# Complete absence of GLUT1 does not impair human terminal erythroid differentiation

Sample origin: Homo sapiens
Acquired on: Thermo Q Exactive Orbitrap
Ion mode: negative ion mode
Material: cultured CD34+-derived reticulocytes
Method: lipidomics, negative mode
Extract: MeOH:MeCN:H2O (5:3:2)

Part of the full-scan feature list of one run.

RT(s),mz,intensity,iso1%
92,183.1381,5.9e4,-
92,255.0877,5.5e4,26
92,511.1822,5.3e4,-
92,220.9954,4.0e4,-
92,190.9852,3.6e4,-
92,157.0346,2.5e4,-
93,221.1291,2.3e4,-
93,150.0549,1.8e4,-
93,239.1398,1.7e4,-
93,201.9053,1.2e4,-
93,333.2071,5.2e4,-
93,248.1403,2.7e4,-
93,222.1244,2.7e4,-
93,316.9789,2.5e4,-
93,131.0335,1.9e4,-
93,178.8580,1.7e4,-
93,133.0395,1.6e4,-
93,279.1602,1.5e4,-
93,152.0818,1.5e4,-
93,245.1504,1.4e4,-
93,216.8533,1.2e4,-
93,196.1085,1.2e4,-
93,137.0344,1.2e4,-
93,168.0769,9.8e3,-
93,177.0660,9.2e3,-
94,267.1138,6.2e4,-
94,380.2806,2.1e4,-
94,135.0551,1.9e4,-
94,188.0822,1.7e4,-
94,1159.1646,1.0e4,-
94,422.2678,2.6e4,-
94,262.1561,1.5e4,-
94,242.1396,1.1e4,-
95,793.3807,2.4e4,46
95,161.0710,1.7e4,-
95,224.0315,1.6e4,-
95,257.1507,1.6e4,-
95,191.0819,1.4e4,-
95,225.1604,1.4e4,-
95,249.1494,1.1e5,-
95,241.0562,2.0e4,-
95,299.2227,2.0e4,-
95,373.0453,1.7e4,-
95,148.0505,1.5e4,-
95,250.1195,1.3e4,-
95,145.0971,1.1e4,-
95,217.0135,1.0e4,-
95,161.8931,9.7e3,-
96,253.1421,3.9e4,-
96,202.9868,2.1e4,-
96,325.1194,4.9e4,-
96,320.2230,1.9e4,-
96,271.1915,1.9e4,-
96,394.2357,1.3e4,-
96,291.1966,1.6e5,21
96,295.1373,1.9e4,-
97,866.5390,7.0e4,-
97,341.1506,1.7e4,-
97,213.9077,1.3e4,-
97,197.0813,1.1e4,-
97,877.1375,1.1e4,-
97,226.1195,9.2e3,-
97,222.9521,7.7e3,-
97,309.1529,3.4e4,-
97,335.2229,2.4e4,-
97,160.8916,1.7e4,-
97,191.0931,1.1e4,-
97,211.0972,1.0e4,-
97,167.1432,9.5e3,-
97,201.0763,9.3e3,-
98,418.9736,7.1e4,-
98,392.9767,5.1e4,-
98,462.9635,4.5e4,-
98,345.2071,2.7e4,-
98,375.2177,2.1e4,-
98,189.9788,1.2e4,-
98,146.0811,1.1e4,-
98,275.1655,1.3e5,20
98,283.1551,3.3e4,-
98,187.0091,1.8e4,-
98,262.0956,1.2e4,-
98,243.1347,8.4e3,-
99,177.9673,2.0e4,-
99,392.9649,1.0e4,-
99,198.0878,9.5e3,-
99,211.9187,1.8e4,-
99,197.9058,1.0e4,-
99,201.8584,1.0e4,-
100,451.3065,4.4e4,-
100,237.9780,1.5e4,-
100,216.9917,1.1e4,-
100,201.0152,1.0e4,-
100,160.0968,9.8e3,-
100,255.2188,9.4e3,-
100,183.0766,1.5e4,-
100,235.9637,1.3e4,-
100,198.0765,1.1e4,-
101,313.1811,5.3e4,-
101,186.1128,2.0e4,-
101,156.0655,1.6e4,-
101,343.1912,1.5e4,-
101,284.1615,1.5e4,-
101,153.0910,1.4e4,-
101,217.1084,1.4e4,-
101,241.1191,9.8e3,-
101,473.2179,1.5e5,32
101,185.0923,1.7e4,-
101,171.0766,1.3e4,-
101,140.0817,1.3e4,-
101,219.1134,1.3e4,-
102,238.9686,8.8e4,-
102,317.9765,3.6e4,-
102,594.3410,3.5e4,-
102,271.9406,3.0e4,-
102,170.0813,2.4e4,-
102,1117.2107,1.8e4,-
102,162.0479,1.7e4,-
102,360.1872,1.6e4,-
102,243.1239,1.6e4,-
102,192.9807,1.5e4,-
102,437.2082,1.4e4,-
102,376.9874,1.4e4,-
102,367.2125,1.3e4,-
102,167.0897,1.3e4,-
102,519.2594,1.2e4,-
102,199.1082,1.1e4,-
102,135.0649,5.2e4,-
102,512.1825,5.2e4,-
102,485.2758,5.1e4,-
102,493.2214,4.7e4,-
102,511.1839,3.4e4,-
102,487.2543,3.3e4,-
102,299.0062,2.7e4,-
102,155.1066,2.0e4,-
102,154.0499,1.9e4,-
102,314.0781,1.9e4,-
102,172.1050,1.9e4,-
102,174.8600,1.8e4,-
102,233.1907,1.8e4,-
102,237.9734,1.7e4,-
102,213.1239,1.6e4,-
102,250.1560,1.6e4,-
102,196.0972,1.6e4,-
102,181.0861,1.6e4,-
102,182.0927,1.5e4,-
102,131.0602,1.5e4,-
102,256.1999,1.4e4,-
102,224.1287,1.4e4,-
102,204.0258,1.4e4,-
102,267.1714,1.4e4,-
102,222.9518,1.3e4,-
102,146.0712,1.3e4,-
102,223.0193,1.3e4,-
102,277.1561,1.2e4,-
103,401.3019,1.4e5,28
103,337.2385,3.1e4,-
103,236.9915,3.1e4,-
103,131.0701,2.0e4,-
103,393.9627,1.8e4,-
103,215.1647,1.6e4,-
103,745.1391,1.6e4,-
103,213.1127,1.5e4,-
103,1158.1689,1.5e4,-
103,162.9388,1.4e4,-
103,175.0868,1.3e4,-
103,1157.1679,1.2e4,-
103,226.1193,1.2e4,-
103,241.1556,1.1e4,-
103,214.1525,9.4e3,-
104,191.9830,1.1e5,-
104,337.2021,7.4e4,-
104,283.1372,5.2e4,-
104,236.1049,3.6e4,-
104,270.1460,1.7e4,-
104,149.0597,1.6e4,-
104,305.1757,1.6e4,-
104,235.9609,1.6e4,-
104,1176.1798,1.6e4,109
104,210.1129,1.4e4,-
104,370.9227,1.3e4,-
104,223.1084,1.3e4,-
104,276.1687,1.1e4,-
104,183.0655,1.1e4,-
104,301.1661,9.6e3,-
104,456.2239,5.2e4,-
104,220.1463,4.2e4,-
104,289.1297,3.2e4,-
104,175.9615,1.6e4,-
104,191.0819,1.1e4,-
104,305.0230,9.9e3,-
104,298.0465,1.5e4,-
104,307.0778,1.3e4,-
104,201.1490,1.3e4,-
104,249.1858,9.7e3,-
105,661.2762,3.0e4,-
105,1116.2132,1.2e4,-
105,143.0814,8.4e3,-
105,201.0346,7.8e3,-
105,855.0344,4.6e4,54
105,758.0469,4.4e4,-
